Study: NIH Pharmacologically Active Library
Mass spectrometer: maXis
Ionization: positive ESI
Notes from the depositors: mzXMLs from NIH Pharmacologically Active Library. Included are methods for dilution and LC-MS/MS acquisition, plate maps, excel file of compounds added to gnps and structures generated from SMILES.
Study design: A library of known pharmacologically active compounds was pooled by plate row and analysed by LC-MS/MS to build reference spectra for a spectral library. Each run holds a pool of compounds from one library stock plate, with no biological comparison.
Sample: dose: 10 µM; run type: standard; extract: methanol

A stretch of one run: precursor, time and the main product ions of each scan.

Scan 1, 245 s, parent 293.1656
major, 15-100%: 117.070, 178.077, 192.094, 202.080, 203.084, 209.041, 210.048, 217.101, 218.107, 221.042, 222.048, 223.058, 225.071, 235.057.

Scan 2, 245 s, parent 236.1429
major, 15-100%: 71.922, 86.053, 122.036, 124.112, 124.134, 131.083, 136.051, 138.053, 138.961, 142.085, 142.123, 165.072, 167.088.

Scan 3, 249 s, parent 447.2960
major, 15-100%: 314.143, 349.137, 349.177, 447.294. minor, 0-15%: 82.102, 148.864, 159.798, 202.102, 302.132, 314.891, 323.231, 332.867, 428.844, 442.410.

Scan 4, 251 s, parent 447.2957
major, 15-100%: 133.070, 135.115, 177.087, 179.063, 202.109, 214.126, 226.838, 274.997, 286.175, 293.344, 344.913, 397.901, 445.098, 447.293.

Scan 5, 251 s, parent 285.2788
major, 15-100%: 107.085, 125.122, 128.060, 141.090, 157.015, 165.069, 166.087, 184.110, 185.127, 186.122, 202.133, 210.135, 225.103, 238.154.

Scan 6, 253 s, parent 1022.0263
major, 15-100%: 347.113, 505.780, 635.098, 644.735, 663.872, 732.658, 765.686, 767.824, 768.238, 775.864, 801.727, 871.820, 943.974, 1022.017.

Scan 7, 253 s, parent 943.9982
major, 15-100%: 132.988, 158.969, 188.976, 199.061, 268.090, 424.478, 480.994, 541.811, 610.788, 622.675, 657.181, 716.905, 759.629, 771.004.

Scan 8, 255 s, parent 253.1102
major, 15-100%: 111.000, 125.111, 142.136, 153.022, 154.042, 155.018, 164.022, 170.049, 171.047, 172.043, 194.912, 195.040, 216.939, 224.050.

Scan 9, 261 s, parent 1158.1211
major, 15-100%: 237.111, 238.115, 944.016. minor, 0-15%: 95.082, 207.144, 234.105, 255.127, 261.120, 892.795, 926.924, 943.967, 959.472, 1008.124, 1041.330.

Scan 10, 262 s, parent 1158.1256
major, 15-100%: 70.931, 97.962, 237.108, 239.110, 883.843. minor, 0-15%: 81.879, 155.058, 265.223, 311.190, 672.530, 750.735, 891.415, 943.968, 945.944.

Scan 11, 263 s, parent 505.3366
major, 15-100%: 505.332. minor, 0-15%: 100.115, 153.028, 170.052, 185.149, 196.042, 202.105, 206.947, 251.185, 263.899, 333.027, 426.238, 461.928, 486.251.

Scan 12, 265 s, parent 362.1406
major, 15-100%: 145.052, 150.071, 156.094, 168.069, 178.049, 184.074, 216.122, 228.794. minor, 0-15%: 101.113, 129.069, 199.106, 212.922, 250.180, 284.192.

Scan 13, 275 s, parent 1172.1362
major, 15-100%: 78.963, 178.055, 251.124, 252.125, 573.333, 598.938, 943.977, 987.947. minor, 0-15%: 250.179, 251.182, 255.153, 255.204, 695.002, 812.732.

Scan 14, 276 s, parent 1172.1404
major, 15-100%: 250.175, 251.125, 252.128, 302.172, 653.665, 943.993. minor, 0-15%: 107.964, 162.134, 250.778, 413.284, 676.655, 859.907, 911.307, 944.995.

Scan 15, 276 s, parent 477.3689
major, 15-100%: 250.174, 251.183, 266.155. minor, 0-15%: 84.883, 107.118, 146.096, 200.202, 204.893, 251.130, 289.975, 313.198, 357.185, 374.159, 390.873.

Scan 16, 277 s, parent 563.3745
major, 15-100%: 285.105, 355.067, 525.024, 563.374. minor, 0-15%: 152.870, 246.076, 335.129, 337.111, 368.341, 382.848, 412.900, 429.260, 446.169, 480.252.

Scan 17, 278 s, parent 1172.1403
major, 15-100%: 251.124, 252.129. minor, 0-15%: 84.923, 120.906, 206.048, 250.172, 269.136, 598.031, 865.308, 904.087, 908.677, 917.747, 943.984, 944.988.

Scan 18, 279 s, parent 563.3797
major, 15-100%: 563.377. minor, 0-15%: 233.985, 234.870, 245.000, 251.175, 273.162, 331.209, 339.996, 359.231, 368.051, 428.856, 435.007, 493.373, 555.113.

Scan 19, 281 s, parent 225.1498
major, 15-100%: 95.086, 97.976, 105.070, 107.087, 122.076, 149.098, 167.070, 168.070, 171.102, 184.102, 195.102, 196.104, 210.126, 225.152.

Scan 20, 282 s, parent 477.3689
major, 15-100%: 250.179. minor, 0-15%: 79.026, 142.014, 167.958, 202.060, 234.087, 236.162, 251.179, 254.181, 296.166, 307.002, 371.869, 372.851, 433.133.

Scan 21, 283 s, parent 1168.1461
major, 15-100%: 189.880, 243.100, 247.130, 248.133, 250.181, 251.096, 251.128, 265.142, 592.234, 913.779, 944.007, 944.983, 945.980, 977.209.

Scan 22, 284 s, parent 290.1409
major, 15-100%: 120.085, 127.047, 128.046, 130.070, 140.050, 153.040, 180.056, 181.062, 182.066, 184.088, 185.100, 197.079, 198.087, 252.967.

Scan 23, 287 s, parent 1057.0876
major, 15-100%: 136.074, 434.928, 484.256, 696.876, 700.786, 715.547, 734.194, 752.792, 758.838, 770.882, 851.215, 874.889, 926.032, 943.995.

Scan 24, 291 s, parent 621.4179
major, 15-100%: 201.042, 238.157, 394.829, 439.510, 441.021, 451.355, 468.776, 470.355, 530.501, 551.924, 560.363, 569.959, 577.353, 621.417.

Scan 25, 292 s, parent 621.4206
major, 15-100%: 621.419. minor, 0-15%: 156.950, 201.044, 273.952, 308.881, 386.470, 394.846, 398.862, 468.505, 478.853, 489.187, 533.798, 615.761, 618.664.

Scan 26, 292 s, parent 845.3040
major, 15-100%: 187.119, 201.047, 202.049, 203.043, 313.147, 389.177, 391.174, 453.115, 454.111, 455.114, 456.114, 457.112. minor, 0-15%: 165.073, 390.178.

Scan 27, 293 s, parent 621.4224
major, 15-100%: 621.416. minor, 0-15%: 165.061, 201.049, 203.034, 406.831, 432.064, 450.653, 457.311, 509.979, 514.375, 549.328, 560.547, 614.937, 617.565.

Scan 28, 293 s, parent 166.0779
major, 15-100%: 47.064, 77.970, 102.048, 106.066, 120.080, 126.921, 139.053, 140.058, 147.075, 153.839, 155.093, 162.043, 163.053, 164.062.

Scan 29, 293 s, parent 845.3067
major, 15-100%: 187.127, 201.047, 202.043, 203.042, 279.184, 389.180, 390.178, 391.175, 453.113, 454.126, 455.114, 457.102. minor, 0-15%: 315.143, 456.110.

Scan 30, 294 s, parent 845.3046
major, 15-100%: 201.046, 202.047, 203.044, 389.177, 390.179, 391.171, 453.115, 454.116, 455.110. minor, 0-15%: 165.073, 166.078, 279.178, 456.102, 457.110.

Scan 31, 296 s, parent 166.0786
major, 15-100%: 81.045, 84.020, 108.080, 109.044, 111.047, 113.040, 115.056, 120.952, 135.027, 139.056, 140.061, 163.055, 164.062, 166.075.

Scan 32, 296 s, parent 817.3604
major, 15-100%: 77.068, 166.079, 193.076, 201.047, 202.056, 203.048. minor, 0-15%: 105.953, 106.072, 132.907, 201.085, 204.045, 319.880, 337.045, 415.931.

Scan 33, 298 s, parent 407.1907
major, 15-100%: 91.055, 105.069, 125.851, 162.136, 163.129, 166.075, 167.083, 186.899, 189.133, 190.140, 196.106, 201.048, 242.065, 287.007.

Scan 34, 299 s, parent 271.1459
major, 15-100%: 95.049, 95.086, 96.123, 117.066, 141.019, 145.068, 146.099, 147.121, 154.930, 154.997, 159.020, 160.118, 175.164, 198.132.

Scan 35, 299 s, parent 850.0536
major, 15-100%: 154.096, 245.935, 315.103, 346.975, 361.785, 439.981, 471.206, 494.860, 523.761, 584.881, 676.008, 720.534, 808.001, 808.997.

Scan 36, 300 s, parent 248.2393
major, 15-100%: 106.066, 132.083, 134.087, 139.006, 146.915, 163.134, 176.142, 191.173, 193.171, 204.179, 206.932, 228.872, 236.119, 248.236.

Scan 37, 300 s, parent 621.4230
major, 15-100%: 277.186, 287.119, 331.217, 373.070, 399.276, 410.307, 466.054, 521.300, 547.100, 548.894, 606.752, 619.395, 619.456, 621.420.

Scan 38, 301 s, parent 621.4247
major, 15-100%: 223.047, 254.025, 281.144, 314.199, 342.887, 347.068, 416.076, 456.244, 460.176, 516.132, 538.614, 574.220, 619.405, 621.416.

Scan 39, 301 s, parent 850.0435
major, 15-100%: 163.946, 177.994, 253.930, 295.222, 315.124, 349.996, 543.990, 633.149, 675.985, 769.689, 808.000. minor, 0-15%: 276.018, 537.377, 561.971.

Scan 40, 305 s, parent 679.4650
major, 15-100%: 679.457. minor, 0-15%: 154.138, 266.941, 285.105, 341.190, 409.179, 460.860, 480.724, 506.215, 517.083, 565.322, 588.434, 593.340, 677.313.

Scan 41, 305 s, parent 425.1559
major, 15-100%: 165.069, 166.077, 167.080, 201.047, 202.051. minor, 0-15%: 141.069, 142.981, 167.034, 203.046, 222.905, 230.157, 233.022, 238.037, 353.977.

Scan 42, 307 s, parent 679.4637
major, 15-100%: 679.457. minor, 0-15%: 102.064, 177.079, 202.105, 203.051, 254.108, 291.146, 298.160, 345.247, 382.245, 550.855, 551.990, 569.798, 593.674.

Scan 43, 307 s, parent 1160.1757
major, 15-100%: 66.080, 127.143, 237.212, 239.161, 240.157, 241.178, 242.145, 301.130, 439.256, 569.855, 842.505, 877.318, 943.956, 944.002.

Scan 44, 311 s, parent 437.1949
major, 15-100%: 133.105, 195.038, 198.932, 201.051, 225.184, 233.101, 275.156, 293.068, 303.115, 323.053, 324.231, 330.884, 429.066, 435.356.

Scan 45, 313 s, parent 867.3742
major, 15-100%: 453.166, 454.169. minor, 0-15%: 155.081, 271.956, 275.004, 282.949, 335.297, 364.988, 438.202, 454.761, 455.171, 588.453, 709.623, 712.750.

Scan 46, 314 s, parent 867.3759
major, 15-100%: 453.164, 454.171. minor, 0-15%: 273.932, 312.196, 329.037, 341.805, 343.079, 355.368, 358.153, 389.124, 427.403, 437.183, 453.023, 455.160.

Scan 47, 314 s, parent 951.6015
major, 15-100%: 437.191, 438.203. minor, 0-15%: 377.246, 393.021, 411.958, 412.104, 425.089, 435.992, 436.229, 439.197, 454.927, 458.424, 475.380, 535.667.

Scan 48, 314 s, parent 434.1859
major, 15-100%: 107.081, 108.088, 119.083, 124.996, 156.032, 161.089, 172.069, 184.110, 256.742, 277.077, 303.117, 369.003, 420.196, 428.004.

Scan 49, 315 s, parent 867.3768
major, 15-100%: 438.212, 453.165, 454.174, 455.149, 455.180, 505.186. minor, 0-15%: 259.088, 296.040, 333.136, 446.826, 522.747, 528.812, 648.754, 819.060.

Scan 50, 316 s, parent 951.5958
major, 15-100%: 437.192, 438.198. minor, 0-15%: 107.968, 258.963, 262.937, 284.924, 297.092, 311.106, 328.052, 385.142, 436.081, 439.190, 537.402, 856.672.

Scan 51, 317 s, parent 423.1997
major, 15-100%: 132.083, 143.107, 143.989, 147.121, 152.057, 239.144, 245.174, 278.906, 326.057, 331.203, 339.377, 342.235, 409.884, 423.198.

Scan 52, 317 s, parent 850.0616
major, 15-100%: 319.934, 333.212, 355.322, 431.957, 437.194, 438.188, 504.019, 546.710, 661.029, 675.983, 687.520, 695.654, 754.853, 807.984.

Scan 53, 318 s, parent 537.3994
major, 15-100%: 219.952, 254.124, 280.230, 288.152, 290.711, 294.094, 294.231, 374.799, 381.961, 537.395. minor, 0-15%: 253.129, 263.883, 270.114, 453.939.

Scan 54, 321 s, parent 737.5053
major, 15-100%: 737.502. minor, 0-15%: 141.034, 226.946, 273.096, 332.965, 389.266, 424.125, 539.201, 543.717, 573.853, 591.775, 607.345, 625.296, 723.064.

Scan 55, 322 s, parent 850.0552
major, 15-100%: 146.003, 243.908, 340.246, 341.849, 406.262, 438.189, 439.214, 480.789, 484.773, 644.806, 656.962, 675.984, 808.007, 809.041.

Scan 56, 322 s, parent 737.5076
major, 15-100%: 737.501. minor, 0-15%: 120.091, 132.053, 294.853, 315.114, 370.135, 422.242, 437.191, 450.789, 465.082, 487.916, 493.847, 502.996, 723.165.

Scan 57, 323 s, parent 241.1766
major, 15-100%: 131.089, 167.806, 171.104, 172.061, 172.113, 180.092, 182.106, 184.110, 184.170, 185.948, 210.111. minor, 0-15%: 144.094, 148.090, 197.217.

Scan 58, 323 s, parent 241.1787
major, 15-100%: 109.096, 149.129, 156.082, 159.068, 168.085, 168.930, 169.116, 170.092, 171.103, 172.105, 183.091, 184.110, 185.921, 203.088.

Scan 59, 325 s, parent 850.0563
major, 15-100%: 53.897, 156.985, 164.954, 175.984, 248.793, 425.734, 433.224, 437.193, 438.192, 538.396, 675.957, 710.048, 720.208, 808.000.

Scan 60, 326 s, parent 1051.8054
major, 15-100%: 537.395, 538.393, 539.400. minor, 0-15%: 129.052, 130.055, 395.324, 401.781, 509.215, 523.147, 537.451, 538.989, 540.385, 720.903, 873.987.

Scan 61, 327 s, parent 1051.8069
major, 15-100%: 129.057, 537.128, 537.393, 538.394, 538.456, 539.413, 540.376. minor, 0-15%: 251.166, 437.197, 500.321, 502.148, 559.827, 789.702, 790.004.

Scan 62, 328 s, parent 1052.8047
major, 15-100%: 537.389, 538.400, 944.016. minor, 0-15%: 158.961, 299.023, 430.907, 437.189, 504.595, 535.413, 536.012, 537.467, 539.391, 555.535, 873.983.

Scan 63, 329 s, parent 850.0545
major, 15-100%: 335.680, 337.104, 435.256, 437.188, 438.193, 439.174, 459.288, 523.943, 536.316, 537.382, 625.594, 680.720, 808.004, 808.987.

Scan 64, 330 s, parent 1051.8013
major, 15-100%: 437.187, 537.393, 538.394, 539.408, 540.403, 633.679. minor, 0-15%: 132.064, 437.963, 503.764, 573.891, 583.245, 643.366, 695.112, 775.049.

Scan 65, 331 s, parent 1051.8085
major, 15-100%: 537.393, 538.394. minor, 0-15%: 107.969, 128.884, 203.048, 243.106, 406.017, 437.197, 477.000, 482.453, 537.317, 623.341, 703.038, 943.992.

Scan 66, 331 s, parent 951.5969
major, 15-100%: 187.082, 244.150, 250.186, 346.905, 354.134, 374.964, 437.175, 441.364, 465.228, 477.052, 523.037, 537.391, 539.411, 728.779.

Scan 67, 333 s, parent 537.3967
major, 15-100%: 107.079, 122.970, 225.964, 238.185, 278.181, 310.173, 359.140, 395.455, 399.057, 429.371, 455.347, 523.984, 535.340, 537.393.

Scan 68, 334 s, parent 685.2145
major, 15-100%: 186.092, 256.939, 353.157, 354.098, 356.091. minor, 0-15%: 159.130, 175.021, 176.010, 298.036, 305.048, 331.003, 338.863, 355.100, 402.963.

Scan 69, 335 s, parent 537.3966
major, 15-100%: 125.105, 207.038, 246.951, 270.969, 303.164, 326.021, 343.108, 345.894, 352.357, 394.454, 412.936, 489.936, 506.976, 535.344.

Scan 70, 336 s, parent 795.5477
major, 15-100%: 135.008, 164.921, 178.940, 281.017, 285.159, 361.850, 420.962, 470.817, 537.375, 538.379, 550.784, 601.756, 762.632, 795.536.

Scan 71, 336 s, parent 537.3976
major, 15-100%: 116.045, 171.016, 174.046, 176.026, 228.872, 230.997, 246.913, 270.065, 341.260, 369.202, 371.202, 395.487, 442.498, 537.393.

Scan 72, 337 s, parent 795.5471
major, 15-100%: 222.982, 279.138, 285.052, 428.885, 432.901, 449.860, 489.975, 497.893, 542.798, 601.830, 632.728, 634.341, 686.007, 795.538.

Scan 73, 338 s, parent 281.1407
major, 15-100%: 95.949, 109.103, 113.050, 122.972, 133.068, 142.066, 174.057, 196.924, 210.117.

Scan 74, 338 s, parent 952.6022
major, 15-100%: 163.116, 437.195, 438.190, 439.200, 537.396, 538.391, 548.978. minor, 0-15%: 197.866, 205.980, 438.305, 474.699, 539.390, 540.383, 753.902.

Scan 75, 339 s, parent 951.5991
major, 15-100%: 131.074, 185.008, 346.902, 393.310, 437.192, 438.179, 438.204, 504.922, 537.389, 538.395, 598.013, 693.902, 724.901, 779.834.

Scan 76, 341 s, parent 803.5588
major, 15-100%: 537.393, 538.398. minor, 0-15%: 284.759, 289.157, 429.516, 461.950, 516.775, 530.176, 535.358, 537.470, 538.476, 539.367, 539.395, 561.802.

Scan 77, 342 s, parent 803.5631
major, 15-100%: 537.392, 538.394, 539.392. minor, 0-15%: 120.076, 289.153, 290.132, 318.806, 425.922, 431.366, 463.761, 466.904, 539.081, 540.421, 541.393.

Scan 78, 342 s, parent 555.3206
major, 15-100%: 121.950, 233.086, 236.205, 253.151, 276.945, 289.153, 290.148, 292.230, 313.180, 370.894, 392.887, 472.118, 529.072, 532.351.

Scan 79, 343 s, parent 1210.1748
major, 15-100%: 148.813, 200.775, 233.092, 265.953, 287.149, 289.154, 335.166, 384.708, 528.894, 713.058, 757.119, 779.155, 814.520, 943.926.

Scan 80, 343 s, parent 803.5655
major, 15-100%: 345.916, 537.392, 538.393, 539.388. minor, 0-15%: 229.023, 256.924, 289.122, 322.896, 357.133, 385.150, 406.820, 430.020, 443.165, 801.499.

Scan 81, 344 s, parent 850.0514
major, 15-100%: 132.986, 243.128, 263.015, 411.946, 471.993, 480.759, 537.393, 550.126, 553.371, 554.172, 584.699, 808.003, 809.017, 810.011.

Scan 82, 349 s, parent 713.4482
major, 15-100%: 279.232, 393.893, 407.181, 408.097, 480.484, 548.848, 639.294, 713.452. minor, 0-15%: 253.116, 409.897, 428.918, 443.115, 550.682, 654.888.

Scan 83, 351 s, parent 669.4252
major, 15-100%: 121.101, 163.076, 200.034, 245.134, 272.948, 289.156, 294.122, 315.167, 333.245, 372.886, 408.190, 438.113, 580.106, 603.193.

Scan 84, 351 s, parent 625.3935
major, 15-100%: 271.156, 625.391. minor, 0-15%: 154.823, 199.098, 235.166, 244.209, 250.170, 269.066, 314.178, 374.710, 390.126, 429.970, 553.286, 623.764.

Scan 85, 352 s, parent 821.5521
major, 15-100%: 537.392, 538.394, 539.393. minor, 0-15%: 307.146, 334.995, 370.120, 534.414, 537.292, 540.365, 540.397.

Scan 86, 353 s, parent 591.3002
major, 15-100%: 307.143, 308.149. minor, 0-15%: 236.942, 241.836, 271.923, 301.150, 309.144, 353.142, 353.805, 371.158, 399.884, 468.975, 480.532, 588.429.

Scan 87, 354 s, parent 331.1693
major, 15-100%: 107.044, 109.005, 109.070, 121.099, 127.015, 149.097, 187.013, 219.042, 220.055, 267.993. minor, 0-15%: 108.843, 120.057, 128.020, 235.093.

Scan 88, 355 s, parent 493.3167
major, 15-100%: 127.042, 133.061, 182.978, 185.105, 202.102, 230.109, 249.060, 275.843, 329.192, 337.199, 363.104, 402.164, 418.793, 491.197.

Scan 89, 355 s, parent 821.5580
major, 15-100%: 158.964, 220.939, 267.800, 280.137, 307.124, 325.099, 405.163, 436.944, 476.057, 537.392, 538.394, 574.769, 610.813, 621.003.

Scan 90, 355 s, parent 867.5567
major, 15-100%: 303.285, 338.120, 345.909, 352.149, 353.142, 434.712, 523.516, 534.889, 537.392, 538.398, 539.391, 648.845. minor, 0-15%: 337.125, 350.231.

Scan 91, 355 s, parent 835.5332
major, 15-100%: 203.043, 233.904, 321.227, 381.191, 402.176, 413.272, 473.014, 499.854, 522.874, 537.397, 538.428, 720.673, 745.841, 807.979.
